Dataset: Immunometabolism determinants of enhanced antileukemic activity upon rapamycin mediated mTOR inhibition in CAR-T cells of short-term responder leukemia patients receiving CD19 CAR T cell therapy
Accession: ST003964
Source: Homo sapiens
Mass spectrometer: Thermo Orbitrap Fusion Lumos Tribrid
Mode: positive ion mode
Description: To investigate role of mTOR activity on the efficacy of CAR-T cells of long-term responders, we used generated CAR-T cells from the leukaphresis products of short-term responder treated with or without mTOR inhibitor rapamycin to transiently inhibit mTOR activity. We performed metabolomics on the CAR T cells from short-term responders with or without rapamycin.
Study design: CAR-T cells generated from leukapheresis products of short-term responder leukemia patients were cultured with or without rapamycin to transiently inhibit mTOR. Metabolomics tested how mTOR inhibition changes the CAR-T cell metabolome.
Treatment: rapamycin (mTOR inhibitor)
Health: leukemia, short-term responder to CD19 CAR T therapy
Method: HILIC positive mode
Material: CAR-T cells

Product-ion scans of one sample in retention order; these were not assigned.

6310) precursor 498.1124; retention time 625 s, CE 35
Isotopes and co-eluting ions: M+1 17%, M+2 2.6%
170.1003 (999)
334.1063 (206)
252.1034 (46)

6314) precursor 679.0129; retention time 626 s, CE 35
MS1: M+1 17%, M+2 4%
268.9983 (999)
186.9952 (774)
104.9921 (658)
433.0039 (395)
351.0010 (117)
515.0065 (62)

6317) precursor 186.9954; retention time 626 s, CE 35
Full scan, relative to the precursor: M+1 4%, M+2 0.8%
104.9920 (999)
105.9953 (759)
149.6110 (139)
149.6217 (137)
49.1728 (103)
127.3914 (99)
86.7802 (93)
149.5969 (89)
83.3647 (87)
149.6333 (86)
120.4698 (84)
69.0292 (84)
129.5880 (81)
141.4256 (81)

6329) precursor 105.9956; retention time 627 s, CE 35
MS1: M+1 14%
44.3099 (999)
42.8180 (929)
72.7381 (920)
53.1282 (910)
43.3757 (890)
86.3426 (866)
84.7026 (805)

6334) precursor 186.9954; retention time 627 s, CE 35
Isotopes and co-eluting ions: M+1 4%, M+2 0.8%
50.7246 (999)
50.7259 (781)
178.2861 (734)
104.9921 (668)
41.2803 (457)
73.9325 (440)
155.7090 (404)
82.4683 (395)
91.5121 (388)
142.4043 (383)
41.2091 (382)
54.2443 (374)
120.6724 (364)
124.4341 (351)

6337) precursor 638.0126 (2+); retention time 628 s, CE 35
268.9984 (999)
186.9953 (636)
433.0044 (356)
104.9922 (309)
515.0071 (263)
351.0013 (79)
597.0100 (42)
228.9836 (34)

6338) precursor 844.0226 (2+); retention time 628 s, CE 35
268.9985 (999)
186.9953 (559)
515.0073 (396)
433.0045 (310)
516.0107 (294)
270.0016 (257)
104.9922 (195)
434.0079 (162)
187.9986 (90)
351.0014 (74)
597.0106 (62)
598.0139 (53)
679.0133 (31)

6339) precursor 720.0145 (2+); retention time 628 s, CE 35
268.9984 (999)
186.9953 (570)
433.0043 (368)
515.0071 (335)
104.9921 (237)
597.0103 (79)
351.0013 (76)
679.0127 (56)
270.0015 (31)

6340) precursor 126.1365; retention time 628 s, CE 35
62.0885 (999)
61.0917 (186)
126.1363 (183)
48.0744 (148)
65.0866 (147)
60.0745 (98)
42.0417 (68)
82.0567 (64)

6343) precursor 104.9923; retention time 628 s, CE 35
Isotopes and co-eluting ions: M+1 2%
64.0156 (999)
50.7255 (196)
48.8044 (116)
40.4470 (114)
75.3193 (109)
92.5058 (109)
69.9429 (106)
47.6304 (104)
61.3204 (104)
74.9869 (103)
88.2336 (102)
52.6641 (101)
98.4434 (98)
60.4462 (93)

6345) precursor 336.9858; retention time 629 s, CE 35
104.9921 (999)
186.9952 (379)
172.9796 (122)
90.9764 (120)
152.9591 (43)
254.9827 (34)

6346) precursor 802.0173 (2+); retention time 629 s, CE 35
268.9992 (999)
186.9955 (533)
433.0051 (389)
515.0083 (372)
104.9923 (184)
597.0115 (110)
679.0142 (95)
351.0020 (82)
761.0172 (51)
843.0200 (39)
270.0018 (36)

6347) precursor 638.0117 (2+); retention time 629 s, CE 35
268.9982 (999)
186.9952 (639)
433.0039 (357)
104.9921 (295)
515.0065 (273)
351.0011 (72)
270.0015 (40)
597.0095 (39)

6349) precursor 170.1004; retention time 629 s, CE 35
170.1000 (999)
118.0363 (88)
50.0579 (88)
48.9684 (85)

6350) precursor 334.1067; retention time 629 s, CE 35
170.1002 (999)

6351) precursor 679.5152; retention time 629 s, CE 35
268.9983 (999)
186.9952 (798)
104.9922 (704)
433.0041 (390)
351.0012 (104)
515.0066 (59)

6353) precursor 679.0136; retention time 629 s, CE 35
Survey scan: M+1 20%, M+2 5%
104.9921 (999)
268.9982 (857)
186.9952 (819)
271.0028 (519)
435.0091 (325)
270.0016 (283)
433.0040 (170)
188.9993 (162)
187.9987 (155)
106.9962 (98)
105.9953 (69)
434.0073 (66)
86.9389 (56)
353.0065 (55)

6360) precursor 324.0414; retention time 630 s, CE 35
160.0343 (999)

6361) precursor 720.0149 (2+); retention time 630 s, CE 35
268.9981 (999)
186.9952 (580)
433.0040 (347)
515.0068 (302)
104.9921 (253)
597.0099 (77)
351.0011 (76)
270.0014 (73)
679.0126 (49)
516.0104 (46)
434.0076 (42)

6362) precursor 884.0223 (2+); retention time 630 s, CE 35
268.9989 (999)
186.9954 (494)
515.0079 (398)
433.0048 (395)
104.9922 (166)
597.0112 (120)
679.0138 (120)
351.0017 (85)
761.0167 (72)
843.0196 (71)

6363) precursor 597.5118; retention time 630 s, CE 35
268.9984 (999)
104.9922 (863)
186.9953 (764)
433.0042 (147)
351.0012 (58)

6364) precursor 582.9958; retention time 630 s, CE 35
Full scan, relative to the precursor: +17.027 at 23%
104.9922 (999)
268.9984 (929)
186.9953 (853)
254.9827 (296)
172.9796 (82)
418.9890 (50)
433.0043 (50)
90.9765 (37)
351.0013 (35)

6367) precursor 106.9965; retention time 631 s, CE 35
50.7249 (999)
45.8479 (381)
40.9827 (380)
42.2851 (354)
44.9622 (350)
80.4567 (349)
51.3930 (344)
59.5664 (342)
56.7198 (340)
72.7299 (332)
58.5912 (319)
83.8072 (308)
85.2649 (301)

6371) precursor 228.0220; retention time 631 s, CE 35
104.9921 (999)

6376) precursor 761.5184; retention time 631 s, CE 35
268.9983 (999)
186.9952 (820)
104.9922 (708)
433.0039 (403)
515.0065 (144)
351.0011 (84)
270.0015 (77)
434.0074 (55)
187.9986 (39)

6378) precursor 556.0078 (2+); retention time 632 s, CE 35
268.9982 (999)
186.9952 (706)
104.9921 (487)
433.0039 (278)
228.9834 (160)
515.0067 (124)
351.0010 (74)
392.9893 (62)
270.0014 (45)

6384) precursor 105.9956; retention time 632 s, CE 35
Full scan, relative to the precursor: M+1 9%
50.7254 (999)
68.6642 (512)
78.5870 (461)
67.9473 (434)
45.3555 (421)
41.4102 (400)
53.3080 (399)
47.8318 (387)

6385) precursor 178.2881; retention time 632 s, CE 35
149.6054 (999)
149.6156 (520)
130.7028 (437)
42.5305 (372)
58.1334 (367)
131.8272 (352)
82.2523 (350)
59.2574 (336)
55.3753 (331)
149.5940 (327)
75.1976 (318)
67.5864 (311)

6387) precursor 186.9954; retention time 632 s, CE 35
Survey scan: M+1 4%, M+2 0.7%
104.9920 (999)

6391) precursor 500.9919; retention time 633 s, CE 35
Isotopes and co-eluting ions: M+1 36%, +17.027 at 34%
104.9923 (999)
268.9983 (712)
186.9953 (699)
254.9826 (334)
172.9796 (93)
90.9766 (52)
